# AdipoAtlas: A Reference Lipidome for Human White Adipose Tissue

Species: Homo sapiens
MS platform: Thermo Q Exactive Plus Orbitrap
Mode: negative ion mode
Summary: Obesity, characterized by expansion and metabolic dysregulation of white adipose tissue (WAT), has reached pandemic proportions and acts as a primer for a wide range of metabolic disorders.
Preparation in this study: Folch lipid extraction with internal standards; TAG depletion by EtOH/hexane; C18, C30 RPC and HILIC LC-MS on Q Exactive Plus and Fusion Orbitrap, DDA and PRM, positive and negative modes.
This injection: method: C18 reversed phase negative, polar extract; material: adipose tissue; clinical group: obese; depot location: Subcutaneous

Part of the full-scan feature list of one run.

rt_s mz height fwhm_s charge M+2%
1019 378.918 1.0e5 9 1 -
1019 715.511 9.9e4 10 1 -
1019 102.957 5.7e4 10 - -
1019 362.941 5.0e4 9 - -
1019 186.929 4.4e4 9 - -
1019 446.905 4.3e4 8 - -
1019 304.914 4.2e4 13 - -
1019 758.533 6.5e4 11 1 -
1019 452.922 3.7e4 7 - -
1020 134.865 6.1e5 17 - -
1020 746.513 4.7e5 9 1 11
1020 714.508 2.2e5 10 - -
1020 740.523 1.7e5 11 1 10
1020 772.528 1.2e5 11 1 22
1020 814.500 4.9e4 10 1 -
1022 762.584 9.7e4 13 - -
1022 934.582 6.1e4 20 - -
1022 1001.566 3.9e4 20 1 -
1022 178.978 2.1e5 7 - -
1024 808.549 1.5e5 15 1 -
1024 867.597 6.6e4 17 - -
1024 761.581 2.3e5 11 - -
1024 631.542 3.3e4 11 - -
1025 734.534 1.6e5 15 1 12
1025 933.579 1.3e5 20 - -
1026 627.464 3.8e4 15 - -
1026 737.581 3.8e4 6 - -
1028 865.591 4.5e5 17 1 -
1028 764.544 2.0e5 14 1 9
1028 927.562 3.6e4 15 1 -
1028 796.598 3.2e5 14 - -
1031 812.571 5.7e5 14 - -
1031 566.515 4.2e5 10 1 -
1031 854.592 2.4e5 17 1 -
1031 762.555 3.4e4 11 - -
1031 790.560 2.5e5 17 1 -
1031 178.978 2.0e5 4 - -
1031 839.589 3.4e4 9 - -
1032 946.540 1.1e5 16 1 -
1032 800.536 5.2e4 13 1 -
1032 1014.527 4.8e4 10 - -
1032 856.598 3.7e4 14 - -
1033 836.581 1.0e6 15 1 -
1033 878.552 4.2e5 13 1 -
1033 760.549 3.0e5 19 1 -
1033 813.574 1.1e5 13 1 -
1033 904.568 1.0e5 16 - -
1033 592.531 9.8e4 10 1 -
1036 206.972 2.6e5 30 - -
1036 226.966 1.2e5 4 - -
1037 788.544 4.2e4 11 1 -
1037 972.555 3.3e4 12 - -
1038 178.978 2.1e5 12 - -
1038 709.552 9.7e4 10 1 11
1038 764.523 8.2e4 9 1 -
1038 784.550 7.3e4 11 - -
1038 204.124 6.9e4 87 - -
1038 862.596 4.8e4 25 - -
1038 841.579 4.0e4 11 - -
1038 157.012 7.6e4 37 - -
1038 905.572 5.4e4 16 - -
1038 766.539 3.6e4 8 - -
1040 160.976 5.7e4 3 - -
1041 838.561 1.5e5 8 1 -
1041 840.575 7.1e4 14 - -
1041 736.550 4.6e4 14 - -
1041 263.877 4.1e4 34 - -
1041 785.553 3.9e4 13 - -
1041 816.555 3.8e4 12 - -
1041 653.480 3.6e4 14 - -
1042 724.519 5.1e5 11 - -
1042 672.497 9.1e4 10 1 -
1042 884.503 6.4e4 18 - -
1042 134.865 8.0e5 15 - -
1043 852.470 4.6e4 11 - -
1045 780.472 3.5e4 12 - -
1045 115.921 1.4e5 34 - -
1046 790.500 5.2e5 12 1 11
1046 839.600 4.3e5 15 - -
1046 816.516 2.2e5 12 - -
1046 178.978 1.6e5 3 - -
1046 725.522 9.7e4 11 - -
1046 906.584 9.7e4 17 - -
1046 859.491 7.2e4 12 - -
1046 775.548 7.0e4 13 - -
1046 690.508 6.2e4 20 1 -
1046 927.479 3.4e4 9 - -
1046 818.523 3.3e4 11 - -
1046 121.029 8.0e4 58 - -
1047 840.603 1.2e5 16 1 -
1047 926.475 5.8e4 12 - -
1047 907.586 5.3e4 16 - -
1047 751.537 4.3e4 12 - -
1047 885.507 3.3e4 13 - -
1048 838.597 8.1e5 16 - -
1048 858.487 1.5e5 13 - -
1048 762.566 9.7e4 19 - -
1048 774.544 9.7e4 12 - -
1048 817.519 9.6e4 12 - -
1048 626.536 5.4e4 9 - -
1048 614.536 3.9e4 7 - -
1048 974.571 3.5e4 13 1 -
1048 139.007 2.2e5 39 - -
1049 158.978 3.9e5 18 - -
1050 650.497 1.1e5 11 1 -
1050 608.506 7.9e4 11 1 -
1051 599.500 1.4e5 10 1 -
1051 536.503 7.1e4 9 1 -
1051 763.569 4.6e4 19 - -
1051 789.573 4.6e4 11 - -
1051 572.481 5.3e5 11 1 31
1051 923.543 4.9e4 15 - -
1052 178.978 1.9e5 8 - -
1052 864.612 3.6e4 12 - -
1054 854.553 2.4e5 15 1 -
1054 880.568 1.8e5 12 1 -
1054 816.577 1.4e5 16 1 11
1054 922.540 1.0e5 12 - -
1054 948.556 7.8e4 12 1 -
1054 814.560 4.4e4 10 1 -
1054 822.565 4.3e4 9 1 -
1054 922.577 3.5e4 13 - -
1055 134.865 7.4e5 9 - -
1055 854.591 2.4e5 13 1 -
1055 294.953 9.2e4 13 - -
1055 129.976 6.3e4 17 - -
1055 990.527 4.1e4 11 1 -
1055 768.555 3.9e4 10 - -
1055 232.914 3.3e4 13 - -
1055 180.973 2.4e5 19 1 -
1055 226.966 1.9e5 25 - -
1055 100.905 1.3e5 8 - -
1056 248.960 5.2e5 15 1 -
1056 698.513 4.8e5 10 1 -
1056 178.978 1.6e5 10 - -
1056 742.539 1.0e5 13 - -
1056 766.500 7.4e4 10 - -
1056 186.929 6.5e4 18 - -
1056 306.919 6.5e4 12 - -
1056 825.584 4.5e4 13 - -
1056 520.910 4.3e4 10 - -
1056 440.889 3.5e4 12 - -
1057 134.865 7.9e5 6 - -
1057 316.948 3.5e5 13 - -
1057 362.941 8.7e4 12 1 -
1057 254.917 5.9e4 13 - -
1057 158.975 1.8e5 13 - -
1057 238.931 6.1e4 12 - -
1058 378.918 1.9e5 13 - -
1058 100.905 1.4e5 15 - -
1058 164.927 8.0e4 14 - -
1058 700.519 4.8e4 11 - -
1058 104.954 3.9e4 13 - -
1058 242.943 4.2e5 16 - -
1058 310.931 2.3e5 15 1 -
1058 605.492 1.2e5 8 1 -
1058 102.957 9.7e4 14 - -
1058 452.923 9.4e4 11 - -
1058 446.906 9.3e4 11 1 -
1058 160.976 7.6e4 25 - -
1058 630.514 7.4e4 7 - -
1058 514.893 6.8e4 10 - -
1058 304.914 5.9e4 19 - -
1058 604.499 4.6e4 8 - -
1058 288.936 3.5e4 12 - -
1058 582.880 3.3e4 8 - -
1059 384.935 1.5e5 11 1 -
1060 602.492 9.9e5 9 1 33
1060 629.511 2.0e5 8 - -
1061 134.865 7.1e5 7 - -
1061 792.555 3.2e5 12 1 12
1061 680.508 3.1e5 8 1 -
1061 608.526 2.9e5 10 1 7
1061 878.591 2.8e5 10 1 -
1061 814.596 2.5e5 8 1 12
1061 724.529 1.7e5 9 1 13
1061 638.517 8.5e4 9 1 -
1061 656.547 7.8e4 10 1 -
1061 824.581 7.3e4 23 - -
1061 946.578 4.9e4 8 - -
1061 743.542 4.8e4 12 1 -
1061 726.498 4.7e4 8 - -
1061 766.539 4.5e4 11 1 -
1061 592.511 4.3e4 7 1 -
1061 750.545 3.8e4 10 1 -
1062 856.568 5.0e4 7 1 -
1062 165.041 3.7e4 9 - -
1062 788.581 4.2e5 10 1 14
1062 239.059 8.7e4 10 - -
1062 911.571 5.6e4 6 1 -
1062 914.534 5.5e4 14 - -
1062 1008.538 4.2e4 8 1 -
1062 715.573 3.7e4 13 - -
1065 940.550 1.7e5 27 - -
1065 843.584 1.5e5 10 1 -
1065 778.604 4.6e4 9 - -
1066 748.549 4.3e4 10 - -
1067 846.547 2.4e5 22 1 13
1067 736.528 1.2e5 11 1 10
1067 827.628 6.3e4 17 - -
